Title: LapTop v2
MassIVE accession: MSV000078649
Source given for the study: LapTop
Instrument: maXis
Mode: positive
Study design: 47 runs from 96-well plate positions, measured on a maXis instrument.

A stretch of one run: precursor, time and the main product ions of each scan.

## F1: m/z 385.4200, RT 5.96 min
55.949 6;
81.992 6;
128.059 5;
187.156 6;
189.131 7;
200.098 7;
209.043 6;
237.196 6;
241.102 6;
243.125 6;
244.171 6;
247.273 5;
257.246 5;
313.210 5;
319.188 6;
324.326 100;
325.330 24;
326.335 10

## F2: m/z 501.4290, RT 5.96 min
105.067 39;
114.105 43;
145.101 49;
157.093 40;
207.121 44;
213.111 57;
216.117 42;
227.129 61;
239.096 40;
245.140 100;
246.143 40;
308.222 39;
311.266 40;
313.274 57;
313.301 64;
467.287 41;
485.350 45;
499.316 70

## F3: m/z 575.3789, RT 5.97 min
135.123 14;
174.124 14;
193.121 14;
248.158 18;
249.113 14;
261.109 19;
261.148 15;
289.172 15;
293.172 15;
337.109 14;
354.340 14;
365.129 23;
366.125 16;
375.185 21;
473.263 14;
573.327 28;
573.397 49;
575.372 100

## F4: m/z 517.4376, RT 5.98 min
83.096 18;
97.106 22;
111.079 18;
130.063 18;
145.101 26;
176.121 19;
189.160 26;
227.127 45;
247.048 19;
255.200 20;
259.176 18;
311.262 24;
312.259 21;
339.654 18;
365.161 17;
481.349 25;
515.279 25;
515.369 100

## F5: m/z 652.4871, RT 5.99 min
125.002 10;
145.066 7;
184.073 100;
185.076 6;
213.172 5;
243.184 6;
291.098 6;
309.167 6;
337.100 9;
365.139 12;
367.240 7;
378.195 6;
465.294 8;
606.358 6;
635.397 7;
649.440 10;
650.435 7;
650.546 7

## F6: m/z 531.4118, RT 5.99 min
167.080 29;
172.112 30;
189.188 42;
190.943 29;
192.118 29;
227.121 41;
239.136 36;
361.251 39;
371.245 40;
387.240 47;
397.235 36;
411.308 61;
412.312 38;
415.280 86;
416.289 50;
432.278 39;
514.342 33;
529.349 100

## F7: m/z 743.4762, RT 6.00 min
95.089 7;
97.102 7;
107.087 7;
109.100 15;
125.097 18;
135.081 9;
171.102 22;
227.128 14;
245.139 8;
313.266 11;
403.277 19;
483.368 100;
484.372 41;
485.369 8;
739.465 11;
739.963 10;
741.476 8;
743.471 9

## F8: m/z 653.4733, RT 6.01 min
147.115 18;
162.099 12;
162.133 14;
184.074 100;
208.090 12;
211.109 18;
237.169 15;
340.167 12;
373.234 12;
383.213 21;
465.297 16;
609.371 17;
623.879 12;
635.389 14;
649.443 19;
650.403 14;
651.406 72;
651.910 75

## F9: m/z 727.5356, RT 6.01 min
105.068 39;
132.087 30;
149.093 41;
184.072 46;
200.101 33;
227.132 43;
271.148 39;
365.135 49;
375.196 41;
383.202 100;
384.202 58;
387.251 40;
401.224 35;
435.226 38;
463.253 46;
641.349 63;
642.346 47;
725.430 92

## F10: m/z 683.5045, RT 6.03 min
107.082 48;
133.103 64;
135.119 48;
156.073 59;
201.124 60;
216.095 50;
253.155 56;
375.201 63;
403.277 67;
441.221 77;
597.320 100;
598.324 99;
599.326 50;
611.329 58;
651.909 74;
681.349 48;
681.400 94;
681.436 87

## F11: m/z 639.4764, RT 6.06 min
107.087 11;
125.000 12;
126.064 7;
143.087 8;
147.114 7;
159.117 9;
184.073 100;
186.085 10;
199.097 10;
215.143 7;
337.233 7;
347.181 7;
364.245 7;
365.136 73;
553.298 13;
554.307 12;
607.385 8;
637.368 9

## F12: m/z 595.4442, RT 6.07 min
111.041 31;
155.068 36;
171.068 64;
230.113 32;
243.116 39;
301.139 100;
302.146 28;
317.205 31;
319.225 84;
320.230 35;
321.230 36;
365.131 29;
407.330 29;
509.273 83;
517.370 52;
563.350 54;
593.363 33;
593.370 40

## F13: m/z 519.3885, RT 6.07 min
125.097 7;
149.132 9;
171.100 10;
177.110 6;
221.083 7;
227.128 25;
245.140 12;
249.141 7;
307.162 7;
311.252 21;
317.217 8;
335.213 8;
481.350 17;
500.343 7;
516.333 14;
516.369 13;
517.317 12;
517.384 100

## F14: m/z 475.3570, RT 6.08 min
135.121 34;
138.087 31;
150.134 44;
156.104 32;
159.121 37;
177.111 51;
185.130 42;
188.112 36;
197.137 39;
227.108 34;
249.181 34;
289.127 32;
315.177 36;
333.199 34;
378.857 37;
461.319 33;
472.293 36;
473.339 100

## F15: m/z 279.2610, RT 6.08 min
85.021 4;
91.053 4;
93.038 4;
102.850 4;
103.052 4;
121.027 17;
133.074 4;
142.852 4;
146.071 5;
147.046 4;
149.024 100;
149.108 4;
150.024 11;
151.026 6;
157.114 4;
171.002 4;
199.051 4;
213.073 4

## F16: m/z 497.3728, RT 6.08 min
125.100 26;
135.047 39;
139.114 39;
161.092 25;
171.097 39;
177.110 36;
223.089 29;
236.163 33;
245.151 31;
267.154 26;
275.223 26;
311.264 39;
319.138 26;
457.947 35;
479.370 27;
481.344 25;
494.804 32;
495.337 100

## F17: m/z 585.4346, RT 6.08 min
133.099 35;
144.119 33;
157.100 43;
165.093 40;
173.097 32;
201.168 38;
213.170 40;
287.152 35;
301.140 69;
305.206 79;
325.211 33;
339.244 34;
344.225 36;
351.215 39;
377.195 49;
409.263 32;
582.872 52;
583.363 100

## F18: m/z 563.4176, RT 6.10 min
130.050 16;
133.089 18;
177.093 25;
193.121 20;
211.099 31;
235.135 22;
261.190 23;
267.159 27;
309.285 16;
317.220 29;
365.265 21;
434.253 18;
529.292 17;
547.350 21;
560.344 25;
560.367 16;
560.377 16;
561.340 100

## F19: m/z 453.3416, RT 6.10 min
133.086 80;
155.052 61;
158.100 60;
171.125 61;
183.141 65;
185.111 64;
187.154 64;
192.952 59;
217.197 63;
301.176 68;
403.183 65;
411.341 75;
437.335 64;
445.669 66;
450.295 72;
450.805 68;
451.278 88;
451.304 100

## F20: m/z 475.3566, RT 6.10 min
52.016 30;
109.101 29;
149.094 33;
159.111 46;
169.050 34;
183.117 32;
215.049 33;
232.152 28;
251.078 39;
285.104 31;
329.164 30;
331.225 31;
341.210 42;
427.311 32;
473.209 52;
473.251 28;
473.289 62;
473.338 100

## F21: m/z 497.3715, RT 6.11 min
95.046 56;
111.081 48;
127.103 51;
131.079 45;
149.140 47;
161.091 68;
217.126 49;
245.138 61;
259.170 46;
311.261 48;
317.214 76;
319.221 49;
416.918 47;
482.555 46;
494.309 91;
494.336 100;
495.301 46;
495.335 95

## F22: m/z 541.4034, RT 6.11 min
125.100 16;
155.104 12;
177.112 15;
209.158 13;
215.120 14;
227.132 18;
261.111 18;
267.154 14;
277.217 16;
305.139 12;
319.222 20;
331.197 12;
375.263 14;
391.248 12;
487.316 13;
509.360 12;
538.343 26;
539.357 100

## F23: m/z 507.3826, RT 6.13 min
171.061 48;
177.111 40;
180.065 50;
193.118 40;
195.114 43;
231.175 64;
249.142 40;
251.087 43;
267.151 43;
291.171 41;
333.190 45;
377.213 42;
381.190 96;
421.212 85;
422.225 48;
475.313 100;
504.351 40;
505.310 89

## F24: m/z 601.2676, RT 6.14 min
91.060 4;
105.034 13;
106.036 6;
155.072 4;
163.080 8;
189.057 4;
199.112 6;
231.060 5;
233.080 100;
234.083 18;
235.079 9;
309.085 4;
381.094 55;
382.095 32;
421.125 6;
479.173 15;
599.355 6;
599.405 5

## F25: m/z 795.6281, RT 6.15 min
104.110 52;
124.116 44;
184.069 57;
232.209 48;
238.076 55;
333.202 77;
365.136 51;
395.205 46;
415.226 60;
439.223 45;
566.356 46;
646.374 55;
679.417 44;
693.414 51;
791.429 64;
793.446 61;
793.512 100;
793.573 53

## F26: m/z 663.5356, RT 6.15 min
125.006 15;
184.074 100;
185.076 15;
189.125 16;
191.099 15;
217.127 15;
243.138 17;
319.221 11;
355.178 14;
365.135 27;
366.142 15;
453.301 14;
454.347 14;
472.320 15;
477.292 13;
660.403 11;
661.366 16;
661.448 30

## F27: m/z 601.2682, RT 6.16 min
105.034 17;
105.072 6;
149.058 7;
157.021 7;
171.038 6;
233.078 100;
234.081 12;
235.084 6;
261.110 6;
381.093 57;
382.099 14;
409.127 8;
421.122 15;
422.135 7;
437.125 7;
479.166 65;
480.169 36;
599.378 9

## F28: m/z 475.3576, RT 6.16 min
102.066 27;
146.105 35;
177.164 24;
209.077 32;
227.119 26;
243.153 24;
265.135 32;
287.186 28;
373.219 24;
398.488 29;
417.321 28;
441.350 25;
443.747 28;
472.293 29;
472.809 34;
473.275 36;
473.341 100;
473.449 25

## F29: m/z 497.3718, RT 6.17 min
121.062 36;
164.150 38;
171.054 36;
187.080 37;
192.175 37;
197.100 37;
209.180 56;
217.142 48;
311.052 51;
320.697 39;
331.704 41;
337.271 43;
344.726 43;
403.769 37;
483.795 37;
494.316 65;
494.810 41;
495.348 100

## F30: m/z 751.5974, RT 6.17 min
131.084 40;
138.096 37;
141.059 31;
215.137 37;
250.157 30;
289.170 32;
363.187 32;
437.212 46;
455.214 38;
457.835 32;
463.244 41;
497.380 31;
564.332 37;
576.853 30;
621.347 30;
748.423 62;
749.435 52;
749.487 100

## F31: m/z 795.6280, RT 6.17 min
56.969 49;
151.122 39;
184.077 100;
185.113 39;
188.104 41;
263.174 49;
267.163 40;
295.255 46;
453.285 41;
455.305 43;
587.339 54;
637.400 43;
737.491 46;
772.346 43;
778.450 49;
791.516 46;
792.481 90;
793.534 98

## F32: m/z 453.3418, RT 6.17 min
151.091 32;
166.081 24;
167.880 24;
173.159 24;
177.111 83;
183.101 25;
187.143 35;
212.139 27;
223.222 32;
225.104 25;
367.978 25;
395.176 27;
425.975 25;
435.309 26;
450.241 27;
450.281 27;
450.779 46;
451.305 100

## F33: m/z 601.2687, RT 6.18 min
105.034 7;
105.071 6;
217.196 5;
233.080 100;
234.082 16;
261.111 7;
319.227 6;
365.139 5;
381.094 89;
382.094 18;
421.128 4;
479.166 33;
479.231 5;
480.170 12;
481.155 4;
583.420 5;
599.360 5;
599.391 4

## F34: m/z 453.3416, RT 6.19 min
93.904 51;
109.109 87;
119.082 52;
131.088 52;
142.095 60;
147.114 79;
156.031 55;
173.131 100;
191.182 56;
199.135 56;
203.071 54;
309.092 62;
337.221 52;
362.196 53;
390.310 59;
450.292 56;
451.301 90;
451.761 65

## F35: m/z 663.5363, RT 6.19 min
125.004 18;
131.847 11;
163.108 15;
183.798 13;
184.075 100;
213.160 16;
239.171 12;
247.133 16;
271.730 11;
365.135 21;
399.986 11;
437.203 11;
445.242 11;
450.306 17;
475.311 15;
547.381 14;
629.405 11;
661.456 35

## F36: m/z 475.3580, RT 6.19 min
101.059 16;
137.149 13;
144.077 13;
171.124 13;
181.082 14;
201.129 13;
202.100 14;
233.225 12;
262.181 13;
298.181 13;
302.765 14;
333.874 12;
336.192 13;
417.346 12;
435.351 13;
472.285 19;
473.340 100;
473.749 16

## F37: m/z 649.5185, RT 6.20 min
121.106 59;
133.101 56;
193.124 51;
211.150 41;
321.197 46;
333.207 44;
337.107 54;
351.221 51;
351.266 63;
365.233 62;
384.205 42;
464.274 48;
491.310 52;
530.343 47;
532.360 53;
533.347 51;
647.407 100;
647.449 72

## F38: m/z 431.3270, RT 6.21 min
102.070 32;
121.101 26;
155.094 27;
163.077 29;
169.047 27;
209.089 27;
213.148 34;
239.177 26;
298.682 27;
306.211 26;
312.304 43;
317.183 40;
317.727 26;
411.318 26;
414.331 27;
428.778 47;
429.262 31;
429.320 100

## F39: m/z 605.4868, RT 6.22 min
184.119 57;
185.131 56;
234.077 55;
241.194 64;
281.099 57;
293.138 65;
293.170 87;
301.133 62;
307.246 55;
319.223 100;
333.161 76;
365.140 89;
371.194 56;
381.090 56;
565.352 60;
577.356 63;
603.380 98;
603.815 55

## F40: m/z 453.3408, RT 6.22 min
95.091 45;
109.064 48;
141.037 50;
158.110 50;
203.142 67;
207.075 46;
221.136 47;
259.208 53;
333.195 45;
335.188 62;
349.934 47;
398.306 45;
405.237 46;
421.310 50;
446.143 55;
450.293 63;
450.782 66;
451.302 100

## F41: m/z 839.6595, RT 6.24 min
109.099 52;
163.111 68;
179.081 52;
184.070 59;
219.115 57;
253.096 54;
283.154 77;
487.340 69;
497.305 53;
501.222 73;
573.320 63;
585.255 62;
707.497 99;
805.060 55;
822.412 64;
836.265 54;
837.524 100;
837.741 76

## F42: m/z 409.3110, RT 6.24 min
118.936 37;
120.951 38;
123.119 40;
124.082 48;
142.947 40;
147.118 54;
157.107 40;
213.165 37;
223.104 39;
261.226 37;
262.210 40;
293.216 37;
297.169 41;
305.261 37;
386.907 37;
387.995 37;
406.254 100;
407.276 54

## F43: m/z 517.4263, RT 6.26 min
107.089 13;
127.046 13;
161.145 12;
198.136 13;
204.191 14;
240.108 13;
267.248 13;
302.203 13;
309.940 12;
316.203 12;
317.218 34;
347.322 13;
362.278 13;
392.714 13;
413.437 13;
423.840 13;
449.350 13;
515.396 100

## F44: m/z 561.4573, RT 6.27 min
123.046 53;
135.121 59;
136.083 100;
139.016 56;
157.149 54;
165.141 54;
173.141 67;
193.128 96;
221.094 57;
261.127 80;
267.167 54;
277.196 84;
304.138 53;
310.188 54;
321.251 55;
379.089 57;
559.364 90;
559.419 68

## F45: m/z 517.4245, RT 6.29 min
109.113 14;
121.075 14;
147.126 14;
173.105 14;
199.162 14;
245.160 17;
251.194 13;
253.114 14;
261.127 17;
301.225 14;
330.849 13;
347.308 14;
351.240 16;
381.212 13;
453.317 13;
498.396 13;
498.837 14;
515.397 100

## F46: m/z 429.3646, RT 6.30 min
105.074 76;
119.086 85;
121.063 76;
121.102 76;
127.127 100;
137.137 76;
159.119 77;
175.151 77;
183.071 88;
185.929 77;
217.086 77;
222.069 85;
273.118 94;
296.207 82;
312.320 88;
353.376 80;
376.778 85;
410.668 80

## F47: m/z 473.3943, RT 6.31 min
111.041 81;
131.089 75;
143.084 75;
147.119 74;
157.102 76;
159.087 82;
173.133 74;
185.084 78;
191.012 81;
193.103 90;
193.123 100;
204.136 74;
209.082 76;
209.132 85;
280.203 81;
398.235 87;
425.266 79;
471.340 78

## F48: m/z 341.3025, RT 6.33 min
105.036 89;
105.068 71;
106.036 89;
112.992 100;
119.921 82;
125.097 67;
133.104 89;
163.074 71;
163.092 69;
171.083 65;
184.081 96;
203.041 100;
207.064 91;
244.283 93;
263.242 75;
270.866 82;
296.296 76;
331.249 80

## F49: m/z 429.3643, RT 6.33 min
105.072 68;
107.090 85;
120.894 61;
122.938 61;
143.078 63;
155.094 61;
157.101 65;
161.132 59;
169.032 64;
171.151 63;
181.080 68;
196.055 59;
211.153 100;
235.125 56;
324.326 66;
343.211 79;
369.155 59;
391.100 71

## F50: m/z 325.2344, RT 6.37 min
66.909 48;
92.049 55;
95.098 35;
98.975 52;
121.102 63;
129.069 32;
139.072 26;
147.121 28;
179.009 28;
207.931 48;
236.235 33;
246.073 51;
264.097 46;
269.137 77;
270.142 100;
277.188 46;
322.155 45;
323.180 36

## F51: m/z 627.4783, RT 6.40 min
137.060 6;
137.095 9;
149.131 6;
185.143 6;
193.122 10;
197.135 7;
204.172 10;
243.204 6;
267.200 8;
275.153 7;
325.198 100;
326.201 19;
333.202 11;
341.210 7;
508.312 6;
548.600 7;
624.428 7;
625.398 12

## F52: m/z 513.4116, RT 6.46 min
119.087 52;
121.100 71;
131.080 44;
133.098 47;
145.105 44;
161.133 60;
171.113 39;
173.135 100;
188.151 47;
191.179 58;
199.148 50;
201.128 54;
217.119 41;
245.154 54;
289.184 41;
297.182 40;
435.322 43;
457.334 44

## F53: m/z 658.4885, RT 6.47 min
171.104 42;
210.121 49;
297.172 41;
311.258 100;
325.190 42;
355.275 67;
356.293 42;
365.133 47;
369.229 53;
453.362 42;
475.266 43;
481.349 40;
641.418 46;
641.476 47;
655.352 45;
655.450 58;
656.406 40;
656.448 64

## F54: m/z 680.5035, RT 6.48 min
184.072 23;
211.093 9;
227.127 14;
295.233 9;
325.193 9;
326.203 9;
353.179 11;
355.280 10;
393.227 13;
417.304 8;
495.335 11;
533.349 12;
663.394 10;
677.352 100;
677.440 38;
678.354 36;
678.439 22;
678.454 20

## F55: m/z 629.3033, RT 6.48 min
96.086 26;
121.115 26;
147.111 31;
163.075 40;
189.014 31;
195.009 26;
261.108 60;
275.252 28;
317.173 59;
329.694 28;
333.172 39;
409.124 100;
410.130 34;
507.194 63;
626.384 26;
627.297 36;
627.389 30;
627.408 48

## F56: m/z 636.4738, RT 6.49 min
171.072 9;
171.103 10;
183.146 9;
241.162 11;
311.255 13;
317.170 31;
318.177 15;
337.100 11;
440.223 12;
451.322 10;
510.331 11;
522.846 11;
575.329 11;
617.440 10;
633.325 100;
633.434 60;
634.333 50;
634.435 34

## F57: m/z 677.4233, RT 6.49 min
111.080 30;
127.087 26;
161.130 35;
184.075 61;
191.102 26;
215.182 26;
246.145 28;
247.141 26;
326.406 28;
345.199 34;
379.246 27;
491.317 42;
499.327 39;
507.290 30;
557.397 91;
558.391 58;
643.434 41;
675.447 100

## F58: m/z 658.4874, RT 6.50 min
121.102 44;
125.095 36;
171.101 40;
175.146 30;
311.258 63;
327.224 35;
339.249 100;
340.259 57;
355.274 57;
366.148 30;
405.325 31;
453.334 44;
473.367 44;
483.353 35;
655.422 67;
656.396 39;
656.453 55;
658.497 56

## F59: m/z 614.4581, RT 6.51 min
125.098 34;
177.124 33;
186.113 31;
189.158 34;
250.158 33;
261.115 35;
273.147 32;
301.141 37;
302.246 30;
315.144 30;
339.251 35;
365.132 37;
377.230 43;
531.392 31;
611.373 51;
612.336 58;
612.402 100;
612.446 31

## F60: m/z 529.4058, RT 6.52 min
95.087 39;
133.104 46;
135.113 58;
147.114 35;
163.074 43;
185.131 42;
187.111 43;
189.165 56;
190.167 43;
199.140 43;
203.184 35;
205.127 38;
219.138 100;
297.184 52;
469.324 58;
470.329 41;
527.345 69;
527.386 73

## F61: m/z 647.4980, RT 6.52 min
125.093 49;
133.102 33;
161.129 47;
164.078 35;
171.127 33;
184.069 35;
199.143 33;
215.176 30;
323.191 34;
325.146 32;
366.146 34;
427.318 32;
440.370 50;
441.345 33;
531.401 36;
614.386 31;
614.889 30;
645.418 100

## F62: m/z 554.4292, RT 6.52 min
84.885 12;
113.091 12;
118.849 11;
133.101 11;
154.013 11;
191.113 11;
195.106 17;
227.136 15;
254.193 11;
265.138 14;
335.074 11;
372.234 12;
385.197 12;
507.312 20;
509.334 14;
551.337 100;
551.346 69;
552.338 64

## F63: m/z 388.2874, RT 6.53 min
97.063 20;
106.088 20;
109.098 20;
132.080 23;
133.081 25;
134.096 31;
148.115 26;
149.097 34;
149.115 20;
167.112 47;
168.030 24;
176.108 77;
194.116 41;
195.115 32;
216.102 35;
251.024 24;
276.119 100;
329.286 20

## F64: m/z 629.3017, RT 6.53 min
105.035 8;
185.052 7;
239.231 9;
259.125 8;
261.111 100;
262.114 19;
267.157 6;
272.173 5;
287.090 8;
287.233 7;
317.170 7;
388.240 9;
409.123 49;
410.124 16;
507.195 16;
508.199 11;
509.200 10;
592.375 10

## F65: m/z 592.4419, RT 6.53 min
149.081 23;
150.156 23;
168.105 26;
267.132 26;
311.257 37;
319.206 30;
351.215 26;
375.281 22;
435.337 22;
461.310 24;
482.445 22;
551.332 100;
552.341 43;
553.343 32;
589.396 84;
590.387 67;
590.403 35;
590.886 28

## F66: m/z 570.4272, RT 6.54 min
122.077 24;
127.109 29;
147.114 33;
167.155 21;
199.158 21;
227.164 20;
235.170 26;
333.214 24;
359.226 25;
388.259 32;
427.230 28;
447.290 20;
493.360 21;
538.476 22;
567.343 100;
567.389 55;
567.441 20;
568.375 36

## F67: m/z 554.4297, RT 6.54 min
73.942 31;
95.019 26;
111.921 28;
164.076 35;
177.109 31;
201.168 26;
259.237 29;
299.153 27;
303.212 27;
311.253 53;
323.195 27;
355.270 37;
371.213 33;
496.359 28;
537.313 27;
551.347 100;
552.345 65;
552.368 52

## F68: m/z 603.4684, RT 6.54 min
105.035 51;
126.939 25;
140.118 22;
145.106 33;
163.076 90;
177.963 25;
195.092 26;
249.145 28;
307.177 36;
333.163 27;
333.209 34;
376.210 29;
424.176 22;
431.323 23;
461.249 29;
570.359 100;
570.868 56;
601.391 52

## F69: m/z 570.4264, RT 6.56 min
155.069 35;
167.114 30;
183.065 34;
261.140 32;
288.212 36;
311.257 53;
323.206 45;
331.039 30;
365.180 31;
388.246 41;
542.225 33;
553.414 33;
555.356 34;
566.372 33;
567.360 35;
567.387 100;
568.356 47;
568.395 63

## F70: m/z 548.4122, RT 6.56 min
120.975 21;
163.074 21;
164.104 20;
191.185 21;
227.075 22;
235.124 29;
251.093 31;
267.119 23;
267.156 31;
319.228 24;
330.215 28;
331.225 23;
385.231 25;
403.229 20;
529.413 20;
545.355 88;
546.352 100;
546.439 25

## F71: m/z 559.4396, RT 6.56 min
166.091 22;
223.068 19;
249.189 22;
297.180 21;
311.257 46;
317.167 24;
320.210 19;
332.187 27;
339.250 23;
419.238 27;
485.310 31;
501.335 36;
526.342 27;
526.841 24;
539.382 22;
556.394 32;
556.843 30;
557.369 100

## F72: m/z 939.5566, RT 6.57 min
87.949 42;
209.123 47;
251.121 50;
307.155 76;
331.197 42;
349.199 51;
365.189 55;
379.173 53;
381.195 46;
399.311 44;
437.217 44;
439.235 64;
487.299 56;
491.329 46;
795.409 91;
867.417 86;
868.443 42;
937.594 100

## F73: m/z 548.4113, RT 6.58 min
185.140 24;
219.137 27;
243.170 27;
251.134 23;
259.205 29;
261.109 41;
277.137 23;
281.162 21;
289.171 21;
311.254 26;
316.180 24;
323.190 22;
545.347 100;
545.403 43;
545.871 27;
546.347 93;
546.395 29;
546.543 21

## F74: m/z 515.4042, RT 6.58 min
107.087 5;
181.048 6;
188.098 6;
189.111 5;
191.096 6;
275.255 5;
285.176 5;
287.156 7;
319.224 5;
333.186 7;
347.219 6;
352.718 5;
377.213 10;
471.279 6;
499.349 7;
506.524 5;
512.348 10;
513.347 100
